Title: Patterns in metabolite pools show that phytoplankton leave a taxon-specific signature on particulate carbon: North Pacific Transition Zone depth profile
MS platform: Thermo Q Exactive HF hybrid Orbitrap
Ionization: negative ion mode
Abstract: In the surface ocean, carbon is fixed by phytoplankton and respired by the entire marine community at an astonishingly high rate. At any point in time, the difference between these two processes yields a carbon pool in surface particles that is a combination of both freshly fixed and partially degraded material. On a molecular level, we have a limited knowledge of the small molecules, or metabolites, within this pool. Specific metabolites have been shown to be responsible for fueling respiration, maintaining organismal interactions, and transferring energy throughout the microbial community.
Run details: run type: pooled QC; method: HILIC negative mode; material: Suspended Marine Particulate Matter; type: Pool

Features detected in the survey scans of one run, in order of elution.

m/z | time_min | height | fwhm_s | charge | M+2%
148.856 | 10.87 | 2.6e4 | 38 | - | -
553.991 | 10.87 | 2.5e4 | 26 | - | -
70.934 | 10.87 | 1.8e4 | 18 | - | -
128.515 | 10.87 | 1.8e4 | 14 | - | -
88.969 | 10.87 | 1.3e4 | 7 | - | -
409.987 | 10.88 | 3.7e5 | 26 | - | -
517.991 | 10.88 | 2.1e5 | 27 | - | -
436.489 | 10.88 | 2.0e5 | 22 | - | -
488.494 | 10.88 | 1.9e5 | 21 | - | -
622.000 | 10.88 | 1.8e5 | 25 | - | -
624.996 | 10.88 | 1.8e5 | 21 | - | -
353.988 | 10.88 | 1.7e5 | 25 | - | -
178.949 | 10.88 | 1.5e5 | 40 | - | -
838.673 | 10.88 | 1.5e5 | 14 | 3 | -
500.323 | 10.88 | 1.3e5 | 12 | - | -
836.676 | 10.88 | 1.3e5 | 11 | 1 | -
569.995 | 10.88 | 1.2e5 | 18 | - | -
544.493 | 10.88 | 1.1e5 | 14 | - | -
697.332 | 10.88 | 9.8e4 | 18 | - | -
514.995 | 10.88 | 9.6e4 | 14 | - | -
626.993 | 10.88 | 7.6e4 | 15 | 1 | -
541.496 | 10.88 | 7.3e4 | 19 | - | -
459.995 | 10.88 | 7.0e4 | 11 | - | -
516.659 | 10.88 | 6.9e4 | 6 | - | -
360.978 | 10.88 | 5.9e4 | 21 | - | -
729.007 | 10.88 | 5.9e4 | 14 | 3 | -
333.478 | 10.88 | 5.8e4 | 21 | - | -
802.007 | 10.88 | 5.4e4 | 14 | - | -
730.670 | 10.88 | 5.2e4 | 18 | 3 | -
649.500 | 10.88 | 4.8e4 | 30 | - | -
229.956 | 10.88 | 4.5e4 | 29 | - | -
412.983 | 10.88 | 4.3e4 | 20 | - | -
515.328 | 10.88 | 3.8e4 | 18 | - | -
692.007 | 10.88 | 3.8e4 | 16 | - | -
426.323 | 10.88 | 3.7e4 | 19 | - | -
651.499 | 10.88 | 3.3e4 | 11 | - | -
194.976 | 10.88 | 3.3e4 | 8 | - | -
754.507 | 10.88 | 3.2e4 | 18 | - | -
521.985 | 10.88 | 2.2e4 | 14 | - | -
479.326 | 10.88 | 2.2e4 | 9 | - | -
327.486 | 10.90 | 3.1e5 | 29 | - | -
838.007 | 10.90 | 2.7e5 | 14 | 1 | -
836.011 | 10.90 | 1.9e5 | 19 | - | -
694.003 | 10.90 | 1.7e5 | 8 | - | -
498.992 | 10.90 | 1.6e5 | 14 | - | -
694.668 | 10.90 | 1.4e5 | 14 | - | -
176.952 | 10.90 | 1.2e5 | 27 | - | -
492.488 | 10.90 | 1.1e5 | 21 | - | -
302.981 | 10.90 | 1.1e5 | 26 | - | -
599.493 | 10.90 | 1.0e5 | 25 | - | -
543.493 | 10.90 | 1.0e5 | 25 | - | -
487.495 | 10.90 | 1.0e5 | 14 | - | -
834.013 | 10.90 | 7.3e4 | 16 | - | -
658.667 | 10.90 | 6.9e4 | 19 | - | -
180.946 | 10.90 | 6.9e4 | 33 | - | -
641.665 | 10.90 | 6.4e4 | 7 | - | -
840.670 | 10.90 | 6.3e4 | 8 | - | -
676.335 | 10.90 | 5.9e4 | 13 | - | -
428.321 | 10.90 | 5.6e4 | 13 | - | -
500.989 | 10.90 | 5.4e4 | 15 | - | -
784.338 | 10.90 | 5.3e4 | 9 | - | -
433.493 | 10.90 | 5.0e4 | 21 | - | -
804.004 | 10.90 | 4.4e4 | 9 | - | -
675.669 | 10.90 | 4.2e4 | 16 | - | -
640.333 | 10.90 | 3.8e4 | 20 | - | -
540.498 | 10.90 | 3.8e4 | 14 | - | -
445.988 | 10.90 | 3.7e4 | 14 | - | -
201.967 | 10.90 | 3.5e4 | 26 | - | -
329.982 | 10.90 | 3.5e4 | 11 | - | -
623.332 | 10.90 | 2.8e4 | 8 | - | -
490.990 | 10.90 | 2.8e4 | 19 | - | -
198.970 | 10.90 | 2.7e4 | 21 | - | -
70.913 | 10.90 | 2.2e4 | 21 | - | -
259.936 | 10.90 | 2.2e4 | 14 | - | -
747.005 | 10.90 | 2.0e4 | 7 | - | -
498.326 | 10.91 | 1.7e5 | 8 | - | -
499.658 | 10.91 | 1.3e5 | 13 | - | -
208.934 | 10.91 | 1.2e5 | 5 | - | -
231.953 | 10.91 | 6.5e4 | 23 | - | -
781.676 | 10.91 | 4.5e4 | 8 | - | -
428.986 | 10.91 | 4.4e4 | 12 | - | -
210.932 | 10.91 | 4.1e4 | 8 | - | -
463.656 | 10.91 | 3.7e4 | 12 | - | -
409.321 | 10.91 | 2.5e4 | 7 | - | -
130.504 | 10.91 | 2.1e4 | 16 | - | -
127.943 | 10.93 | 2.4e5 | 34 | - | -
110.916 | 10.93 | 1.7e5 | 26 | - | -
359.979 | 10.93 | 7.5e4 | 17 | - | -
275.482 | 10.93 | 6.4e4 | 19 | - | -
546.490 | 10.93 | 5.1e4 | 11 | - | -
330.981 | 10.93 | 4.0e4 | 15 | - | -
482.655 | 10.93 | 3.9e4 | 5 | - | -
551.329 | 10.93 | 3.8e4 | 19 | - | -
661.330 | 10.93 | 3.8e4 | 17 | - | -
728.673 | 10.93 | 3.6e4 | 8 | - | -
463.490 | 10.93 | 3.2e4 | 10 | - | -
328.983 | 10.93 | 2.8e4 | 31 | - | -
699.328 | 10.93 | 2.8e4 | 8 | - | -
622.668 | 10.93 | 2.5e4 | 6 | - | -
235.947 | 10.93 | 2.3e4 | 14 | - | -
331.481 | 10.95 | 3.7e5 | 25 | - | -
199.970 | 10.95 | 3.5e5 | 31 | - | -
91.966 | 10.95 | 3.1e5 | 29 | - | -
623.997 | 10.95 | 2.7e5 | 23 | - | -
357.982 | 10.95 | 2.7e5 | 26 | - | -
305.977 | 10.95 | 2.7e5 | 34 | - | -
358.981 | 10.95 | 2.7e5 | 19 | - | -
489.492 | 10.95 | 2.6e5 | 23 | - | -
461.992 | 10.95 | 2.5e5 | 24 | - | -
515.994 | 10.95 | 2.5e5 | 27 | - | -
407.990 | 10.95 | 2.4e5 | 35 | - | -
490.491 | 10.95 | 2.3e5 | 22 | - | -
597.496 | 10.95 | 2.1e5 | 25 | - | -
840.005 | 10.95 | 2.0e5 | 8 | 1 | 28
411.984 | 10.95 | 2.0e5 | 24 | - | -
252.974 | 10.95 | 1.9e5 | 30 | - | -
437.487 | 10.95 | 1.8e5 | 20 | - | -
408.988 | 10.95 | 1.8e5 | 22 | - | -
696.000 | 10.95 | 1.7e5 | 8 | - | -
695.334 | 10.95 | 1.7e5 | 14 | 1 | -
332.479 | 10.95 | 1.6e5 | 25 | - | -
595.499 | 10.95 | 1.5e5 | 25 | - | -
410.985 | 10.95 | 1.5e5 | 25 | - | -
696.666 | 10.95 | 1.5e5 | 10 | - | -
837.342 | 10.95 | 1.5e5 | 14 | - | -
513.997 | 10.95 | 1.4e5 | 29 | - | -
693.337 | 10.95 | 1.4e5 | 13 | - | -
146.966 | 10.95 | 1.4e5 | 25 | - | -
839.339 | 10.95 | 1.4e5 | 8 | - | -
594.500 | 10.95 | 1.3e5 | 14 | - | -
497.660 | 10.95 | 1.3e5 | 17 | - | -
625.995 | 10.95 | 1.2e5 | 24 | - | -
677.001 | 10.95 | 1.2e5 | 14 | 1 | 81
785.004 | 10.95 | 1.2e5 | 15 | 1 | -
621.002 | 10.95 | 1.1e5 | 19 | - | -
465.986 | 10.95 | 1.1e5 | 25 | - | -
519.988 | 10.95 | 1.0e5 | 25 | 1 | -
835.345 | 10.95 | 1.0e5 | 4 | 1 | -
732.002 | 10.95 | 9.8e4 | 16 | - | -
692.672 | 10.95 | 8.9e4 | 12 | 1 | -
276.480 | 10.95 | 8.3e4 | 20 | - | -
642.331 | 10.95 | 7.3e4 | 7 | - | -
659.333 | 10.95 | 7.0e4 | 15 | - | -
304.978 | 10.95 | 7.0e4 | 22 | - | -
766.005 | 10.95 | 6.8e4 | 7 | - | -
567.998 | 10.95 | 6.7e4 | 19 | - | -
675.003 | 10.95 | 6.5e4 | 4 | - | -
800.678 | 10.95 | 6.5e4 | 4 | - | -
446.654 | 10.95 | 6.3e4 | 6 | - | -
427.655 | 10.95 | 6.3e4 | 8 | - | -
587.996 | 10.95 | 6.2e4 | 6 | - | -
783.673 | 10.95 | 6.2e4 | 10 | 3 | -
757.504 | 10.95 | 6.1e4 | 24 | - | -
593.502 | 10.95 | 6.1e4 | 8 | - | -
704.501 | 10.95 | 6.0e4 | 6 | - | -
445.323 | 10.95 | 5.9e4 | 10 | - | -
132.953 | 10.95 | 5.8e4 | 12 | - | -
677.667 | 10.95 | 5.5e4 | 11 | 3 | -
697.996 | 10.95 | 5.5e4 | 9 | - | -
553.326 | 10.95 | 5.1e4 | 6 | - | -
641.000 | 10.95 | 4.9e4 | 19 | - | -
764.675 | 10.95 | 4.9e4 | 15 | - | -
785.670 | 10.95 | 4.6e4 | 10 | 3 | -
481.323 | 10.95 | 4.6e4 | 6 | - | -
781.010 | 10.95 | 4.5e4 | 6 | - | -
705.500 | 10.95 | 4.5e4 | 25 | - | -
660.664 | 10.95 | 4.4e4 | 20 | - | -
702.504 | 10.95 | 4.4e4 | 26 | - | -
768.001 | 10.95 | 4.3e4 | 9 | - | -
800.010 | 10.95 | 4.3e4 | 5 | - | -
695.667 | 10.95 | 3.5e4 | 15 | - | -
408.656 | 10.95 | 3.4e4 | 7 | - | -
163.043 | 10.95 | 3.1e4 | 8 | - | -
355.485 | 10.95 | 3.1e4 | 11 | - | -
728.007 | 10.95 | 3.1e4 | 23 | - | -
236.896 | 10.95 | 3.0e4 | 12 | - | -
99.008 | 10.95 | 2.3e4 | 8 | - | -
514.662 | 10.95 | 1.9e4 | 19 | - | -
382.487 | 10.96 | 2.4e5 | 22 | - | -
435.490 | 10.96 | 1.6e5 | 26 | - | -
381.488 | 10.96 | 1.6e5 | 22 | - | -
148.863 | 10.96 | 1.5e5 | 42 | - | -
570.994 | 10.96 | 1.3e5 | 13 | - | -
542.495 | 10.96 | 1.0e5 | 20 | - | -
307.974 | 10.96 | 8.7e4 | 25 | - | -
571.993 | 10.96 | 8.3e4 | 25 | - | -
600.491 | 10.96 | 7.4e4 | 13 | 1 | -
380.490 | 10.96 | 7.2e4 | 25 | - | -
730.003 | 10.96 | 7.2e4 | 17 | - | -
426.988 | 10.96 | 6.5e4 | 9 | - | -
405.993 | 10.96 | 6.5e4 | 25 | - | -
758.504 | 10.96 | 6.2e4 | 6 | 1 | -
468.981 | 10.96 | 5.6e4 | 13 | - | -
766.671 | 10.96 | 5.0e4 | 8 | - | -
501.654 | 10.96 | 4.4e4 | 11 | - | -
274.483 | 10.96 | 4.2e4 | 13 | - | -
518.656 | 10.96 | 3.2e4 | 10 | - | -
357.482 | 10.96 | 3.0e4 | 15 | - | -
99.925 | 10.98 | 2.6e4 | 34 | - | -
108.901 | 10.98 | 2.2e4 | 6 | - | -
126.903 | 10.99 | 3.2e5 | 5 | - | -
155.910 | 10.99 | 2.8e5 | 4 | - | -
155.059 | 10.99 | 1.4e5 | 9 | - | -
154.062 | 10.99 | 6.7e4 | 6 | - | -
168.916 | 11.01 | 4.3e5 | 5 | - | -
170.913 | 11.01 | 3.7e5 | 5 | - | -
188.879 | 11.01 | 2.5e5 | 3 | - | -
186.882 | 11.01 | 2.4e5 | 3 | - | -
138.920 | 11.01 | 2.3e5 | 5 | - | -
157.908 | 11.01 | 2.1e5 | 4 | - | -
219.927 | 11.01 | 1.6e5 | 3 | - | -
172.910 | 11.01 | 1.4e5 | 6 | - | -
169.917 | 11.01 | 1.3e5 | 5 | - | -
138.859 | 11.01 | 1.2e5 | 12 | - | -
79.956 | 11.01 | 8.2e4 | 6 | - | -
120.900 | 11.01 | 4.9e4 | 7 | - | -
134.894 | 11.02 | 4.1e5 | 6 | - | -
100.970 | 11.02 | 1.6e5 | 15 | - | -
112.985 | 11.02 | 1.5e5 | 67 | - | -
184.007 | 11.02 | 1.2e5 | 156 | - | -
199.964 | 11.02 | 4.8e4 | 4 | - | -
167.836 | 11.04 | 4.0e5 | 5 | - | -
128.032 | 11.04 | 2.4e5 | 8 | - | -
171.831 | 11.04 | 2.3e5 | 6 | - | -
170.833 | 11.04 | 1.7e5 | 7 | - | -
122.951 | 11.04 | 1.6e5 | 13 | - | -
82.953 | 11.04 | 1.4e5 | 4 | - | -
151.951 | 11.04 | 1.4e5 | 28 | - | -
208.941 | 11.04 | 1.3e5 | 28 | - | -
257.939 | 11.04 | 1.2e5 | 25 | - | -
74.961 | 11.04 | 1.0e5 | 5 | - | -
168.836 | 11.04 | 9.2e4 | 7 | - | -
88.039 | 11.04 | 8.4e4 | 5 | - | -
160.896 | 11.04 | 7.8e4 | 11 | - | -
173.828 | 11.04 | 7.5e4 | 4 | - | -
124.051 | 11.04 | 5.7e4 | 6 | - | -
96.723 | 11.04 | 5.6e4 | 4 | - | -
120.954 | 11.05 | 3.6e5 | 13 | - | -
152.947 | 11.05 | 3.1e5 | 19 | - | -
108.937 | 11.05 | 2.8e5 | 12 | - | -
178.815 | 11.05 | 2.8e5 | 29 | - | -
153.948 | 11.07 | 7.4e4 | 22 | - | -
96.918 | 11.07 | 6.9e4 | 7 | - | -
162.893 | 11.07 | 6.1e4 | 11 | - | -
210.938 | 11.08 | 1.1e5 | 22 | - | -
102.988 | 11.10 | 4.1e5 | 22 | - | -
116.906 | 11.10 | 1.9e5 | 26 | - | -
118.903 | 11.10 | 1.8e5 | 30 | - | -
154.944 | 11.10 | 5.5e4 | 8 | - | -
142.916 | 11.12 | 2.9e5 | 43 | - | -
318.097 | 11.12 | 1.6e5 | 7 | - | -
166.927 | 11.12 | 7.0e4 | 9 | - | -
101.035 | 11.13 | 7.1e4 | 10 | - | -
292.073 | 11.15 | 1.2e5 | 12 | - | -
311.399 | 11.15 | 8.2e4 | 7 | - | -
134.960 | 11.15 | 7.2e4 | 12 | - | -
171.006 | 11.15 | 7.1e4 | 4 | - | -
60.869 | 11.16 | 4.3e5 | 11 | - | -
172.830 | 11.16 | 8.4e4 | 10 | - | -
140.918 | 11.18 | 3.1e5 | 29 | - | -
237.125 | 11.18 | 7.8e4 | 17 | - | -
60.957 | 11.19 | 1.5e5 | 7 | - | -
61.037 | 11.22 | 8.7e4 | 7 | - | -
176.817 | 11.25 | 1.5e5 | 23 | - | -
180.813 | 11.25 | 1.3e5 | 21 | - | -
61.010 | 11.25 | 1.1e5 | 10 | - | -
145.061 | 11.27 | 2.9e5 | 8 | - | -
160.979 | 11.27 | 1.2e5 | 18 | - | -
115.003 | 11.29 | 2.0e5 | 9 | - | -
167.057 | 11.29 | 1.2e5 | 18 | - | -
91.039 | 11.29 | 7.0e4 | 7 | - | -
137.940 | 11.29 | 6.5e4 | 9 | - | -
72.992 | 11.30 | 1.0e5 | 6 | - | -
158.008 | 11.30 | 9.6e4 | 15 | - | -
91.029 | 11.32 | 3.9e5 | 4 | - | -
148.051 | 11.32 | 2.9e5 | 6 | - | -
136.051 | 11.32 | 2.6e5 | 5 | - | -
134.035 | 11.32 | 2.4e5 | 6 | - | -
130.040 | 11.32 | 1.5e5 | 18 | - | -
147.067 | 11.32 | 1.1e5 | 9 | - | -
131.045 | 11.32 | 8.3e4 | 5 | - | -
61.009 | 11.33 | 1.3e5 | 22 | - | -
170.996 | 11.33 | 1.1e5 | 39 | - | -
88.003 | 11.33 | 8.1e4 | 16 | - | -
60.974 | 11.35 | 1.2e5 | 4 | - | -
226.054 | 11.35 | 1.0e5 | 32 | - | -
96.954 | 11.36 | 1.6e5 | 24 | - | -
95.957 | 11.36 | 1.1e5 | 28 | - | -
196.065 | 11.36 | 5.9e4 | 8 | - | -
311.897 | 11.39 | 8.1e4 | 6 | - | -
115.075 | 11.41 | 2.8e5 | 27 | - | -
91.029 | 11.42 | 3.6e5 | 5 | - | -
121.051 | 11.42 | 1.7e5 | 8 | - | -
124.051 | 11.42 | 1.3e5 | 9 | - | -
159.066 | 11.42 | 1.1e5 | 7 | - | -
61.027 | 11.44 | 2.6e5 | 22 | - | -
331.116 | 11.44 | 1.2e5 | 9 | - | -
163.062 | 11.45 | 1.4e5 | 4 | - | -
100.985 | 11.45 | 1.1e5 | 44 | - | -
122.035 | 11.45 | 1.0e5 | 6 | - | -
162.067 | 11.45 | 8.5e4 | 5 | - | -
199.170 | 11.45 | 7.5e4 | 13 | - | -
227.514 | 11.47 | 1.8e5 | 19 | - | -
60.974 | 11.47 | 1.2e5 | 10 | - | -
180.813 | 11.47 | 1.1e5 | 5 | - | -
100.960 | 11.47 | 7.6e4 | 11 | - | -
95.979 | 11.48 | 1.3e5 | 52 | - | -
206.952 | 11.48 | 9.8e4 | 12 | - | -
60.979 | 11.51 | 1.1e5 | 8 | - | -
95.024 | 11.51 | 9.1e4 | 6 | - | -
61.008 | 11.53 | 1.3e5 | 15 | - | -
88.003 | 11.56 | 8.3e4 | 14 | - | -
162.894 | 11.56 | 7.7e4 | 8 | - | -
268.072 | 11.57 | 1.4e5 | 42 | - | -
60.948 | 11.59 | 3.2e5 | 42 | - | -
389.127 | 11.60 | 4.2e5 | 10 | - | -
61.036 | 11.60 | 1.8e5 | 21 | - | -
122.951 | 11.60 | 9.2e4 | 6 | - | -
104.985 | 11.60 | 9.2e4 | 8 | - | -
91.039 | 11.60 | 8.2e4 | 17 | - | -
377.087 | 11.60 | 7.7e4 | 8 | - | -
341.110 | 11.62 | 2.8e5 | 9 | - | -
352.147 | 11.62 | 2.0e5 | 7 | - | -
121.051 | 11.62 | 1.3e5 | 4 | - | -
237.125 | 11.62 | 1.0e5 | 14 | - | -
375.119 | 11.63 | 1.5e5 | 8 | - | -
61.010 | 11.63 | 1.2e5 | 6 | - | -
391.124 | 11.63 | 1.1e5 | 7 | - | -
148.051 | 11.65 | 1.9e5 | 8 | - | -
171.067 | 11.65 | 1.1e5 | 5 | - | -
107.024 | 11.65 | 7.8e4 | 4 | - | -
208.941 | 11.65 | 5.8e4 | 5 | - | -
60.979 | 11.68 | 1.4e5 | 16 | - | -
143.070 | 11.71 | 8.0e4 | 9 | - | -
256.237 | 11.71 | 7.8e4 | 11 | - | -
92.024 | 11.72 | 2.9e5 | 16 | - | -
120.056 | 11.72 | 2.3e5 | 17 | - | -
121.051 | 11.72 | 2.0e5 | 12 | - | -
133.051 | 11.72 | 1.9e5 | 5 | - | -
159.067 | 11.72 | 1.7e5 | 17 | - | -
91.029 | 11.74 | 4.0e5 | 12 | - | -
145.051 | 11.74 | 3.8e5 | 10 | - | -
130.040 | 11.74 | 2.5e5 | 7 | - | -
118.040 | 11.74 | 2.4e5 | 9 | - | -
134.035 | 11.74 | 2.0e5 | 14 | - | -
157.051 | 11.74 | 1.7e5 | 11 | - | -
61.009 | 11.74 | 1.6e5 | 14 | - | -
60.973 | 11.74 | 1.2e5 | 15 | - | -
176.817 | 11.74 | 8.7e4 | 14 | - | -
100.970 | 11.74 | 7.2e4 | 15 | - | -
123.055 | 11.75 | 1.6e5 | 9 | - | -
82.029 | 11.77 | 2.6e5 | 9 | - | -
110.035 | 11.77 | 1.8e5 | 13 | - | -
86.024 | 11.77 | 1.7e5 | 29 | - | -
124.051 | 11.77 | 1.6e5 | 24 | - | -
72.992 | 11.77 | 1.3e5 | 13 | - | -
174.889 | 11.80 | 1.7e5 | 11 | - | -
146.045 | 11.80 | 9.2e4 | 8 | - | -
60.957 | 11.81 | 2.6e5 | 10 | - | -
98.024 | 11.81 | 1.3e5 | 30 | - | -
214.080 | 11.81 | 6.3e4 | 8 | - | -
115.039 | 11.83 | 2.4e5 | 26 | - | -
74.024 | 11.83 | 1.7e5 | 20 | - | -
68.013 | 11.85 | 2.2e5 | 19 | - | -
82.040 | 11.85 | 1.8e5 | 19 | - | -
157.015 | 11.85 | 1.6e5 | 15 | - | -
112.998 | 11.85 | 1.1e5 | 12 | - | -
91.039 | 11.85 | 8.0e4 | 6 | - | -
151.950 | 11.85 | 8.0e4 | 5 | - | -
99.019 | 11.85 | 7.4e4 | 9 | - | -
61.017 | 11.86 | 3.8e5 | 21 | - | -
121.029 | 11.86 | 3.4e5 | 77 | - | -
65.013 | 11.86 | 2.0e5 | 6 | - | -
81.045 | 11.86 | 1.8e5 | 7 | - | -
60.974 | 11.86 | 1.4e5 | 18 | - | -
95.024 | 11.86 | 1.3e5 | 13 | - | -
134.960 | 11.86 | 1.2e5 | 44 | - | -
186.078 | 11.86 | 1.1e5 | 6 | - | -
107.024 | 11.86 | 1.1e5 | 12 | - | -
115.003 | 11.88 | 3.1e5 | 10 | - | -
60.975 | 11.88 | 1.7e5 | 26 | - | -
76.969 | 11.88 | 1.6e5 | 84 | - | -
257.940 | 11.88 | 9.2e4 | 9 | - | -
117.018 | 11.97 | 1.2e5 | 8 | - | -
168.050 | 12.01 | 9.3e4 | 15 | - | -
61.003 | 12.03 | 2.3e5 | 28 | - | -
116.934 | 12.04 | 4.0e5 | 62 | - | -
225.796 | 12.04 | 1.3e5 | 63 | - | -
171.067 | 12.04 | 8.3e4 | 10 | - | -
165.019 | 12.06 | 4.2e5 | 23 | - | -
249.971 | 12.06 | 1.2e5 | 68 | - | -
223.798 | 12.07 | 2.2e5 | 26 | - | -
112.985 | 12.07 | 1.3e5 | 32 | - | -
176.817 | 12.07 | 1.2e5 | 25 | - | -
167.057 | 12.07 | 1.1e5 | 41 | - | -
112.998 | 12.09 | 1.3e5 | 8 | - | -
159.067 | 12.10 | 9.0e4 | 5 | - | -
346.056 | 12.12 | 1.4e5 | 17 | - | -
157.051 | 12.12 | 1.0e5 | 12 | - | -
88.003 | 12.12 | 9.0e4 | 10 | - | -
